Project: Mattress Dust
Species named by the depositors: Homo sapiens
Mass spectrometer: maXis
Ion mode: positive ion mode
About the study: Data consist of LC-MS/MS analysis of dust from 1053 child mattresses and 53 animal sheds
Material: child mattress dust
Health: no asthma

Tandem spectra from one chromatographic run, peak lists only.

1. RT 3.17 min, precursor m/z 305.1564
tall (>50%): 305.156
medium (10-50%): 275.047, 226.072, 194.084
short (<10%): 303.023, 299.034, 206.969, 195.089, 193.078, 193.027

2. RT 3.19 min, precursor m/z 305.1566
tall (>50%): 305.155
medium (10-50%): 275.046, 226.073, 194.081
short (<10%): 303.029, 302.054, 299.037, 266.038, 209.067, 195.090

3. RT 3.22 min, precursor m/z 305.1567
tall (>50%): 305.156
medium (10-50%): 275.046, 194.082
short (<10%): 303.028, 276.051, 227.080, 226.074, 209.068, 195.091, 193.073

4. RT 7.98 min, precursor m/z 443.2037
tall (>50%): 443.202
medium (10-50%): 363.245, 142.938
short (<10%): 144.939

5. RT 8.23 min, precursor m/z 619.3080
tall (>50%): 619.308
short (<10%): 617.357, 500.363, 499.358, 133.086

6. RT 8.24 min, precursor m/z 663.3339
tall (>50%): 663.333
short (<10%): 562.382, 544.393, 543.382

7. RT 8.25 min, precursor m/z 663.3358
tall (>50%): 663.335
short (<10%): 661.447, 543.384

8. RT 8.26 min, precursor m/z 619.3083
tall (>50%): 619.307
short (<10%): 617.358, 499.360

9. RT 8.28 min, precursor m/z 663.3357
tall (>50%): 663.334
short (<10%): 562.412, 543.381

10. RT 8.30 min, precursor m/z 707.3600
tall (>50%): 707.362
short (<10%): 607.426, 606.426, 605.406, 587.415

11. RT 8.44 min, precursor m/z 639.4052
tall (>50%): 639.406
short (<10%): 553.295

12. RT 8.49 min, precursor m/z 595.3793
tall (>50%): 595.379
short (<10%): 509.267

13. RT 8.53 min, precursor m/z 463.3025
tall (>50%): 463.301
short (<10%): 377.193

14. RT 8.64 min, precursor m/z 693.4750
tall (>50%): 693.475

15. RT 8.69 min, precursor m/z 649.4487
tall (>50%): 649.450
short (<10%): 133.087

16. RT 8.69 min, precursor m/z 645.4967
tall (>50%): 177.112, 133.086
medium (10-50%): 627.468, 221.136, 169.198

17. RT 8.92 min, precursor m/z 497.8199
tall (>50%): 497.818
short (<10%): 428.213, 427.202, 377.215, 177.111

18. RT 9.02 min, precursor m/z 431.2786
tall (>50%): 311.294
medium (10-50%): 312.297
short (<10%): 431.277, 429.316

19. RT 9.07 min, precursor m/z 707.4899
tall (>50%): 707.490

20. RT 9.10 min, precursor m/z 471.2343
tall (>50%): 471.235, 142.938
medium (10-50%): 391.276
short (<10%): 392.286, 114.094

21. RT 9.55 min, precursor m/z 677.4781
tall (>50%): 677.478

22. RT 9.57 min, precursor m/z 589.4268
tall (>50%): 589.428

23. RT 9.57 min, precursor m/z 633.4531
tall (>50%): 633.453

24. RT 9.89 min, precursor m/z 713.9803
tall (>50%): 133.086
medium (10-50%): 377.217, 333.185, 221.134, 210.115, 188.103, 177.109, 166.087, 144.074, 102.068

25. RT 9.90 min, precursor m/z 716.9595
tall (>50%): 716.960
medium (10-50%): 144.077
short (<10%): 714.977, 463.249, 377.208, 333.184, 232.125, 188.098, 177.112, 133.086

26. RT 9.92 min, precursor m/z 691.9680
tall (>50%): 309.194, 177.111, 166.087, 144.075, 133.086
medium (10-50%): 377.217, 333.185, 221.139, 210.114, 188.103

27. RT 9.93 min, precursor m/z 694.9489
tall (>50%): 694.947
medium (10-50%): 692.498, 691.494
short (<10%): 377.212, 221.135, 210.115, 188.101, 177.114, 144.076, 133.086

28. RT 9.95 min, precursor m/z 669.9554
tall (>50%): 177.111, 166.089, 144.076, 133.084
medium (10-50%): 551.302, 421.237, 377.211, 333.181, 188.104, 102.066

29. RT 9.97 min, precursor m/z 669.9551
tall (>50%): 177.110, 133.085
medium (10-50%): 377.209, 322.241, 232.130, 221.134, 188.103, 178.112, 166.086, 144.075

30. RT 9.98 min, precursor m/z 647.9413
tall (>50%): 177.112, 144.076, 133.084
medium (10-50%): 421.244, 377.210, 333.184, 221.138, 210.111, 188.103, 166.089

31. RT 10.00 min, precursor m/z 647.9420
tall (>50%): 177.110, 144.076, 133.086
medium (10-50%): 421.239, 385.255, 377.214, 333.182, 289.152, 188.099, 166.088

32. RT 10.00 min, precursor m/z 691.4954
tall (>50%): 691.495

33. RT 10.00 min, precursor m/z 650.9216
tall (>50%): 650.921
medium (10-50%): 648.472, 647.468
short (<10%): 441.320, 421.244, 377.219, 188.101, 166.087, 144.076

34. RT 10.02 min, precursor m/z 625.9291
tall (>50%): 177.109, 133.085
medium (10-50%): 613.339, 421.240, 377.213, 221.137, 210.115, 178.117, 166.088, 144.075

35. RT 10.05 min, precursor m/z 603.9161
tall (>50%): 177.112, 144.076, 133.086
medium (10-50%): 421.238, 378.215, 377.209, 333.186, 221.134, 210.111, 188.100

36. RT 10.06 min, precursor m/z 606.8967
tall (>50%): 606.894, 604.445
medium (10-50%): 603.444
short (<10%): 421.236, 377.206, 188.101, 177.115, 166.092, 144.075, 133.087

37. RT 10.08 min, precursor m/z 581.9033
tall (>50%): 283.261, 177.111, 133.085
medium (10-50%): 569.312, 441.311, 375.200, 333.186, 166.087, 144.076, 134.086

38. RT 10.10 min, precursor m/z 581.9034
tall (>50%): 283.259, 177.113, 144.074, 133.086
medium (10-50%): 377.213, 333.182, 221.139, 210.116, 188.101, 166.095

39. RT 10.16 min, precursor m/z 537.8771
tall (>50%): 377.211, 177.112, 166.089, 133.086
medium (10-50%): 525.275, 443.290, 421.237, 419.227, 333.185, 188.100

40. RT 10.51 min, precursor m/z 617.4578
tall (>50%): 617.459
short (<10%): 616.590

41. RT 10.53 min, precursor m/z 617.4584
tall (>50%): 617.459

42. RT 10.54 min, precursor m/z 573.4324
tall (>50%): 573.431
short (<10%): 571.410

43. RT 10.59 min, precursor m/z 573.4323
tall (>50%): 573.430

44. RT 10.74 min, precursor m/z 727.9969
tall (>50%): 377.217, 333.188, 232.130, 221.136, 188.101, 177.110, 166.092, 144.074, 133.087, 124.079

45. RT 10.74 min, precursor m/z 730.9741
tall (>50%): 730.977
medium (10-50%): 177.108, 144.073, 133.086
short (<10%): 728.497, 333.188, 188.097

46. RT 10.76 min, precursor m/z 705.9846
tall (>50%): 177.112, 166.090, 144.075, 133.085
medium (10-50%): 377.212, 333.188, 232.128, 210.116, 188.103, 178.110

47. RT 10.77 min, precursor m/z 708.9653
tall (>50%): 708.964
medium (10-50%): 188.102
short (<10%): 701.374, 377.219, 333.192, 177.113, 166.089, 144.076, 133.086

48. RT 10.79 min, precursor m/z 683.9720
tall (>50%): 177.114, 166.088, 144.076, 133.085
medium (10-50%): 421.251, 377.215, 333.189, 232.126, 210.111, 188.103

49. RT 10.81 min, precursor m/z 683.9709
tall (>50%): 177.110, 133.086
medium (10-50%): 657.368, 613.349, 557.390, 377.209, 333.192, 188.103, 166.091, 144.076

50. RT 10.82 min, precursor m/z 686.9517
tall (>50%): 686.952
medium (10-50%): 144.074
short (<10%): 657.374, 377.213, 221.132, 210.117, 177.110, 166.089, 133.084

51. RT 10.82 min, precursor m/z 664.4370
tall (>50%): 664.435
short (<10%): 378.223, 377.211, 333.188, 287.155, 221.135, 188.104, 177.111, 166.089, 133.087

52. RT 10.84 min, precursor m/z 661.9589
tall (>50%): 188.101, 177.111, 144.077, 133.085
medium (10-50%): 659.466, 429.285, 377.214, 333.186, 221.139, 166.089

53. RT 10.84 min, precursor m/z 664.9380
tall (>50%): 664.937
medium (10-50%): 144.076
short (<10%): 463.258, 377.212, 333.188, 221.141, 210.113, 188.099, 177.111, 133.087

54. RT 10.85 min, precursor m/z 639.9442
tall (>50%): 166.090, 133.085
medium (10-50%): 613.333, 421.241, 377.213, 287.145, 221.137, 210.119, 177.111, 144.076

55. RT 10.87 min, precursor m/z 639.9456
tall (>50%): 177.111, 144.078, 133.086
medium (10-50%): 421.237, 413.284, 377.212, 333.186, 221.136, 188.105, 166.088

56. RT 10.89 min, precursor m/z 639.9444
tall (>50%): 221.134, 188.101, 177.112, 166.091, 144.076, 133.085
medium (10-50%): 421.242, 333.181, 265.163, 255.229

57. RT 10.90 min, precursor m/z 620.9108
tall (>50%): 620.911
short (<10%): 613.347, 465.274, 463.243, 421.239, 377.212, 177.114, 166.086, 144.078, 133.085

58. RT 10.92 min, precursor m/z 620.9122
tall (>50%): 620.910
short (<10%): 613.340, 177.113, 166.088, 144.074, 133.090

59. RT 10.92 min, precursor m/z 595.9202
tall (>50%): 377.209, 177.110, 166.089, 144.076, 133.085
medium (10-50%): 569.311, 523.265, 441.316, 419.230, 333.187

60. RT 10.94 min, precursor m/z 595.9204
tall (>50%): 177.111, 144.076, 133.086
medium (10-50%): 569.311, 377.212, 333.187, 331.177, 221.136, 166.089, 146.093

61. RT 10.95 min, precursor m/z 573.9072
tall (>50%): 421.244, 221.137, 177.112, 144.077, 133.086
medium (10-50%): 571.409, 570.318, 569.322, 377.220

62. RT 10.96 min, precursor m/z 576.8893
tall (>50%): 576.882
short (<10%): 378.219, 188.105, 177.111, 144.075, 133.087

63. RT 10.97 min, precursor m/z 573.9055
tall (>50%): 177.112, 144.077, 133.085
medium (10-50%): 421.243, 378.214, 333.190, 221.142, 188.101, 166.092, 124.078

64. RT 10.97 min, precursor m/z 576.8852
tall (>50%): 576.886
medium (10-50%): 177.114
short (<10%): 569.321, 333.186, 166.088, 133.086

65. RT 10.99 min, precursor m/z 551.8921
tall (>50%): 177.111, 166.088, 144.076, 133.086
medium (10-50%): 485.344, 419.225, 377.214, 375.199, 333.186, 188.102

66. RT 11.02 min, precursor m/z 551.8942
tall (>50%): 377.217, 177.113, 144.076, 133.085
medium (10-50%): 465.262, 457.308, 421.243, 333.185, 265.162, 175.099

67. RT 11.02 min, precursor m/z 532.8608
tall (>50%): 532.859
medium (10-50%): 177.110, 144.076
short (<10%): 481.261, 133.088

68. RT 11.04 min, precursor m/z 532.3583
tall (>50%): 532.358
short (<10%): 525.285, 377.212, 221.138, 177.112, 144.078, 133.085

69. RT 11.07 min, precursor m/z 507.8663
tall (>50%): 377.211, 177.113
medium (10-50%): 481.260, 457.306, 421.244, 188.097, 144.074, 133.085

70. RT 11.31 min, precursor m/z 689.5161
tall (>50%): 689.514

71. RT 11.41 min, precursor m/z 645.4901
tall (>50%): 645.489
short (<10%): 643.470
